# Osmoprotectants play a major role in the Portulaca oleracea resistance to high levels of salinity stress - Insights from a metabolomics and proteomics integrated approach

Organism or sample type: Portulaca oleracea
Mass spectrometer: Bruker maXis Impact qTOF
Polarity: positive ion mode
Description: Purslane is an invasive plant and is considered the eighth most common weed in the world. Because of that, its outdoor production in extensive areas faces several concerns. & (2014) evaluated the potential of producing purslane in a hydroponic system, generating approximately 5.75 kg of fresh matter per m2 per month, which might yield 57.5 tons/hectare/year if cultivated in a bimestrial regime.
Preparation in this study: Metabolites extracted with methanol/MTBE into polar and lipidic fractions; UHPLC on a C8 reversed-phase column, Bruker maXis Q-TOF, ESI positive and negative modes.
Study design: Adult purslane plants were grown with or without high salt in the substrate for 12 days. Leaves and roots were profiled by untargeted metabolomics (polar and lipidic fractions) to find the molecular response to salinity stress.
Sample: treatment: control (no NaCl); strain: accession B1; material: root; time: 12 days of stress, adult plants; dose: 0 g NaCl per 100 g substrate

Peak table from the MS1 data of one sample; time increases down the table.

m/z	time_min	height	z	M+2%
835.9	6.28	8.4e2	-	-
490.9	6.29	8.2e2	-	-
797.2	6.29	1.1e3	-	-
983.7	6.29	1.0e3	-	-
468.4	6.29	8.4e2	-	-
1041.7	6.29	8.3e2	-	-
301.1	6.30	1.9e3	-	-
436.3	6.30	1.3e3	-	-
874.9	6.30	1.2e3	-	-
397.3	6.30	8.2e2	-	-
489.8	6.31	1.3e3	-	-
933.0	6.32	9.7e2	-	-
778.2	6.33	1.0e3	-	-
661.8	6.33	9.1e2	-	-
894.8	6.34	1.5e3	-	-
1010.7	6.34	9.4e2	-	-
377.3	6.34	8.4e2	-	-
371.3	6.35	2.4e3	-	-
293.2	6.35	1.3e3	-	-
933.3	6.35	9.1e2	-	-
433.3	6.35	9.0e2	-	-
307.2	6.36	2.4e3	-	-
868.1	6.36	9.3e2	-	-
838.6	6.37	9.1e2	-	-
923.0	6.38	9.7e2	-	-
894.0	6.38	8.8e2	-	-
372.3	6.39	1.2e3	-	-
430.9	6.39	9.4e2	-	-
839.1	6.39	8.1e2	-	-
571.4	6.41	8.3e2	-	-
758.6	6.42	1.1e3	-	-
299.9	6.42	9.2e2	-	-
700.5	6.42	8.6e2	-	-
497.5	6.42	8.4e2	-	-
461.4	6.43	1.1e3	-	-
720.2	6.43	1.1e3	-	-
362.9	6.44	1.4e3	-	-
836.3	6.44	1.1e3	-	-
925.7	6.44	9.8e2	-	-
308.2	6.44	9.8e2	-	-
482.4	6.44	9.7e2	-	-
971.4	6.44	9.6e2	-	-
329.2	6.44	2.5e3	-	-
952.4	6.45	8.6e2	-	-
497.5	6.47	9.0e2	-	-
301.1	6.48	1.5e3	-	-
295.9	6.48	9.0e2	-	-
875.3	6.48	8.3e2	-	-
549.4	6.49	8.8e2	-	-
327.2	6.49	1.7e3	-	-
875.0	6.49	1.3e3	-	-
307.2	6.50	2.6e3	-	-
546.5	6.50	1.3e3	-	-
719.8	6.51	9.6e2	-	-
642.8	6.51	8.5e2	-	-
301.1	6.52	1.3e3	-	-
661.8	6.52	8.2e2	-	-
285.0	6.53	2.2e3	-	-
497.5	6.53	1.1e3	-	-
299.2	6.53	9.5e2	-	-
327.2	6.54	1.9e3	-	-
758.9	6.54	1.3e3	-	-
339.3	6.54	1.2e3	-	-
984.2	6.54	1.0e3	-	-
308.2	6.54	9.1e2	-	-
511.5	6.54	8.2e2	-	-
971.7	6.54	1.1e3	-	-
718.7	6.54	8.4e2	-	-
299.9	6.54	8.3e2	-	-
371.3	6.55	2.4e3	-	-
797.9	6.55	8.8e2	-	-
356.9	6.56	1.6e3	-	-
495.8	6.57	8.5e2	-	-
307.2	6.58	2.2e3	-	-
301.1	6.58	1.7e3	-	-
554.4	6.58	1.1e3	-	-
327.2	6.59	1.5e3	-	-
719.8	6.59	9.4e2	-	-
954.7	6.59	1.2e3	-	-
810.1	6.59	8.5e2	-	-
546.5	6.60	2.2e3	-	-
362.9	6.60	1.7e3	-	-
681.5	6.60	1.3e3	-	-
739.9	6.61	1.1e3	-	-
433.3	6.61	8.6e2	-	-
1070.8	6.61	8.5e2	-	-
553.4	6.62	2.3e3	-	-
330.9	6.62	9.4e2	-	-
453.8	6.62	9.2e2	-	-
430.9	6.62	8.7e2	-	-
720.5	6.62	8.1e2	-	-
539.4	6.63	1.4e3	-	-
473.8	6.63	1.1e3	-	-
571.4	6.63	9.4e2	-	-
341.3	6.63	8.5e2	-	-
502.4	6.64	2.5e3	-	-
659.5	6.64	1.8e3	-	-
315.2	6.64	1.1e3	-	-
693.5	6.64	9.5e2	-	-
809.6	6.64	8.9e2	-	-
